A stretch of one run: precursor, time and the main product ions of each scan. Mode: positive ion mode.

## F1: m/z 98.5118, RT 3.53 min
86.999:39 88.022:13 90.980:11 96.009:100

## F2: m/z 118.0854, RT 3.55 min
103.580:8 118.087:100

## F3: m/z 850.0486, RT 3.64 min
227.928:4 232.969:3 237.099:4 243.949:4 245.941:7 246.922:4 248.919:7 289.140:4 292.921:5 297.120:15 299.135:5 311.126:5 312.138:4 314.132:4 429.002:3 583.253:65 584.256:37 585.252:6 675.989:7 808.001:100 809.005:11 850.058:9

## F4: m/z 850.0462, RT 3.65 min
83.085:3 182.966:4 185.954:4 197.999:3 242.929:4 245.938:9 246.926:8 247.929:4 269.131:4 289.138:3 297.123:24 311.123:7 313.123:4 313.146:6 583.255:75 584.259:25 585.263:8 606.320:3 675.992:10 807.999:100 809.006:24 850.046:11

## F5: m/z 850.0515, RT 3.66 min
175.990:5 183.958:6 230.071:5 245.938:14 270.919:7 297.127:12 298.137:6 299.135:8 299.928:12 311.131:5 319.934:6 337.947:7 434.925:6 451.957:6 583.258:18 584.246:6 585.270:8 655.971:12 675.973:6 808.004:100 808.998:11 850.049:9

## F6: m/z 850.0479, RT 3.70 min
97.103:10 164.957:9 198.221:9 212.919:17 232.920:8 245.936:15 246.949:9 272.260:14 290.271:42 291.276:17 302.210:9 312.146:8 333.224:12 431.949:10 544.939:8 564.009:12 599.374:9 675.989:25 808.000:100 808.950:11 808.996:19 850.045:14

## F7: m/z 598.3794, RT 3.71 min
119.078:8 120.022:7 134.028:7 135.011:34 142.942:8 147.010:37 164.038:10 186.219:6 198.221:32 224.236:15 290.271:9 311.130:13 312.130:10 329.129:8 332.230:10 350.237:60 351.242:39 430.194:100 431.196:32 518.428:23 519.419:26 598.382:63

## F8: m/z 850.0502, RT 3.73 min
161.002:3 164.964:3 175.002:3 185.965:4 245.940:4 246.927:6 247.937:3 259.946:3 290.266:5 311.127:10 313.129:5 471.971:4 563.971:4 606.301:3 675.990:5 693.974:4 808.000:100 808.124:3 809.008:16 810.007:3 847.058:3 850.051:13

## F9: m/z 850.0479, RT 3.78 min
109.104:6 137.010:5 153.993:5 185.954:6 205.094:5 212.917:7 245.939:18 252.960:6 311.122:9 313.121:9 319.963:7 431.946:6 433.936:5 471.934:5 563.971:21 581.975:6 584.282:5 604.977:5 675.978:12 693.990:6 807.999:100 808.999:26

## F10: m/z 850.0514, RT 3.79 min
101.069:7 164.956:12 229.934:7 245.944:16 246.924:12 248.910:10 256.269:7 268.921:9 297.939:7 311.126:12 316.231:19 352.250:7 359.935:8 451.959:15 523.950:10 583.978:8 655.963:9 675.985:9 694.004:7 807.998:100 808.999:19 850.048:15

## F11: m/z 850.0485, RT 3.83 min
170.996:10 173.992:5 208.964:8 243.938:8 245.937:18 246.922:8 247.932:7 255.936:8 256.917:5 266.971:5 311.126:10 312.117:5 339.933:7 416.943:7 451.960:5 459.926:5 523.956:6 540.718:6 544.037:7 675.983:12 808.001:100 809.000:18

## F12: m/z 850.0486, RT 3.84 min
153.004:7 162.958:4 233.976:5 244.931:5 245.937:13 247.933:4 262.952:4 271.933:4 299.940:5 313.123:4 319.939:5 370.986:5 399.959:4 411.953:4 515.975:4 523.962:4 675.994:8 683.069:4 800.347:5 807.998:100 808.997:19 850.040:8

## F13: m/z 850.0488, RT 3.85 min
185.947:6 187.952:4 212.917:4 225.913:4 228.920:4 236.960:7 243.932:4 245.947:4 248.926:5 311.132:8 312.197:4 340.210:4 341.139:4 563.961:7 608.958:3 656.969:4 675.981:11 676.314:4 694.003:3 808.005:100 809.005:10 850.056:7

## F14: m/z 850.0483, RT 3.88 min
139.033:5 206.975:9 236.966:10 243.944:12 246.922:9 247.939:5 339.941:7 370.973:5 431.946:7 434.958:6 543.944:9 583.994:6 675.971:13 676.976:10 681.238:5 695.969:6 807.998:100 808.163:7 808.993:14 809.047:5 809.980:8 850.043:17

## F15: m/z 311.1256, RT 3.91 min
113.060:9 142.935:23 149.134:11 165.095:7 177.110:2 179.104:7 181.165:3 184.142:6 211.133:4 267.208:4 291.199:5 295.229:11 309.134:13 311.129:100

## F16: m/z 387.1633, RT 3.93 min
99.115:6 123.054:7 136.924:18 154.933:24 155.111:8 189.094:11 190.956:45 208.973:9 263.180:6 277.216:7 323.116:14 326.017:7 329.159:7 331.146:6 341.132:100 342.133:16 342.302:7 343.136:6 359.143:41 360.149:10 361.198:6 377.152:14

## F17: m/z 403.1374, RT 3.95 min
113.963:63 131.974:47 190.951:14 211.932:100 229.939:83 231.944:20 232.966:22 259.149:30 260.140:15 277.147:20 281.149:15 282.150:20 295.158:21 298.171:17 300.167:48 341.133:28 359.149:41 375.115:30 377.152:16 383.149:35 398.128:67 401.157:14

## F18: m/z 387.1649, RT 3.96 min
97.066:4 107.084:6 136.923:4 154.930:16 172.936:4 190.963:8 192.940:5 199.981:5 225.098:4 231.152:5 323.125:12 340.214:4 341.132:100 342.135:17 359.144:56 360.146:8 361.133:9 362.139:5 370.280:5 377.148:19 379.141:4 382.158:5

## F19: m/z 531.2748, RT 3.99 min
83.046:4 91.055:3 93.069:4 111.052:2 118.082:4 119.086:100 120.089:20 133.064:13 135.080:3 171.118:3 262.111:2 263.131:13 411.190:2 531.273:6

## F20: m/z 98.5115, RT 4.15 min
87.005:10 96.010:100

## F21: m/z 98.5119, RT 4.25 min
77.999:23 87.003:100 90.948:5 96.009:74 96.118:17

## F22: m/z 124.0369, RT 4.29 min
100.032:11 112.039:10 113.964:6 122.022:5 124.038:100

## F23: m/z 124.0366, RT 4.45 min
90.946:12 109.025:12 113.962:11 124.037:100

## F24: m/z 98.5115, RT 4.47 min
87.004:74 88.005:9 88.024:13 96.008:100

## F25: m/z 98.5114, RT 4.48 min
87.003:100 90.950:11 95.010:11 96.008:23 97.010:16

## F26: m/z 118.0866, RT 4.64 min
76.932:17 98.986:9 118.085:100

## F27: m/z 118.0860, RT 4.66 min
96.515:10 97.513:9 103.519:7 106.499:5 111.002:7 114.520:10 118.085:100

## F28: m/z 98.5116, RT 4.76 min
79.018:15 87.003:100 88.022:29 90.946:20 96.010:79 97.008:6

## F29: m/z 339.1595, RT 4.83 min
142.939:21 145.104:3 160.947:7 164.121:9 170.998:4 191.181:3 236.827:4 275.862:3 291.178:3 337.104:12 339.158:100

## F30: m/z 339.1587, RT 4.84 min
136.113:4 142.941:22 167.074:4 176.937:3 279.171:4 295.021:2 297.205:3 321.314:2 322.167:4 337.104:13 339.160:100

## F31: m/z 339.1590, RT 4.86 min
91.052:2 125.087:2 142.938:17 160.952:1 186.056:3 193.194:1 203.009:2 209.081:2 233.213:2 238.104:2 241.110:2 275.191:1 281.047:2 295.231:3 298.859:1 303.228:2 305.322:2 337.073:1 337.107:10 337.203:3 339.158:100

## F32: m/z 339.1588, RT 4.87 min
123.037:4 123.056:3 124.037:4 142.941:30 144.933:3 207.100:3 251.097:3 263.209:3 282.271:2 337.169:2 339.160:100

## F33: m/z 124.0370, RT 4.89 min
78.034:6 83.067:12 89.039:7 97.064:8 99.948:14 100.032:4 106.942:7 113.962:6 115.960:6 117.957:6 119.020:7 124.037:100

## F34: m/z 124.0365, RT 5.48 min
98.971:17 107.020:24 108.959:14 113.956:18 124.035:100

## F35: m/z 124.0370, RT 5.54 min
90.947:19 102.038:14 117.961:7 124.039:100

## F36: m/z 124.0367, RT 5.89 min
102.903:9 113.964:9 116.971:6 124.039:100

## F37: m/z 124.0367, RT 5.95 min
99.946:23 100.019:40 100.942:36 116.969:31 124.037:100

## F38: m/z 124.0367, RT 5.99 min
106.043:12 124.037:100

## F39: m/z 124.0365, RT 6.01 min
107.034:29 112.950:32 124.038:100

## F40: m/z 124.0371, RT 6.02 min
79.937:12 84.056:28 94.035:31 113.961:15 124.037:100

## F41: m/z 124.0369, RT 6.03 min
123.091:8 123.947:15 124.033:23 124.086:100

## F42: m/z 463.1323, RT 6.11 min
107.084:12 128.986:16 164.984:11 198.954:14 198.994:16 209.013:24 213.162:12 223.064:100 224.062:26 225.045:96 226.040:42 227.038:35 268.980:17 281.022:14 281.048:19 285.029:24 297.078:17 299.069:63 300.066:32 301.047:19 355.071:24 371.112:12

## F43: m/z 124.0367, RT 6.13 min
115.973:11 116.974:6 124.036:100

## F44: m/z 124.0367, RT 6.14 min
102.989:15 115.946:12 124.037:100

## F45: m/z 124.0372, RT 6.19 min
99.947:8 109.028:12 124.036:100

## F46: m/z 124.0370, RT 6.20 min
105.036:7 119.016:9 124.037:100

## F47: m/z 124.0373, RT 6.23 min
81.066:25 84.039:29 108.042:16 108.957:15 112.037:25 115.960:45 124.036:100

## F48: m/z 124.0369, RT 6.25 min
123.083:17 124.038:72 124.086:100

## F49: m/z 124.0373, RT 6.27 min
123.050:15 123.087:14 124.038:100 124.088:52

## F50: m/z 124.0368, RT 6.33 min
113.957:100

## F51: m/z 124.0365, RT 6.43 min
83.059:14 107.068:15 116.972:53 124.037:100

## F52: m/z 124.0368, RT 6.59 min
89.940:7 116.978:10 124.038:100

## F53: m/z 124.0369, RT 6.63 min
83.057:8 124.039:100

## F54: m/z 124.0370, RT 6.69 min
123.081:10 123.942:9 124.035:61 124.088:100

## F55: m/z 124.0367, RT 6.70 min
84.054:17 124.040:100

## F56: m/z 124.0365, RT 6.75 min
96.041:7 97.055:8 98.023:10 112.041:8 124.038:100

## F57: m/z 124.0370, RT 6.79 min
123.087:16 124.035:66 124.087:100

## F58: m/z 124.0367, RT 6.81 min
123.076:14 123.840:5 124.038:28 124.086:100

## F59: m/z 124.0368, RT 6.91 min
101.946:14 124.039:100

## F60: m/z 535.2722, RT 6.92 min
159.119:5 389.178:8 404.194:7 405.211:10 406.208:9 417.211:6 418.214:6 419.184:8 419.224:16 420.185:5 420.232:9 432.200:8 433.208:7 433.238:8 434.247:13 435.250:10 447.219:17 448.222:9 463.285:5 464.288:5 507.276:14 535.272:100
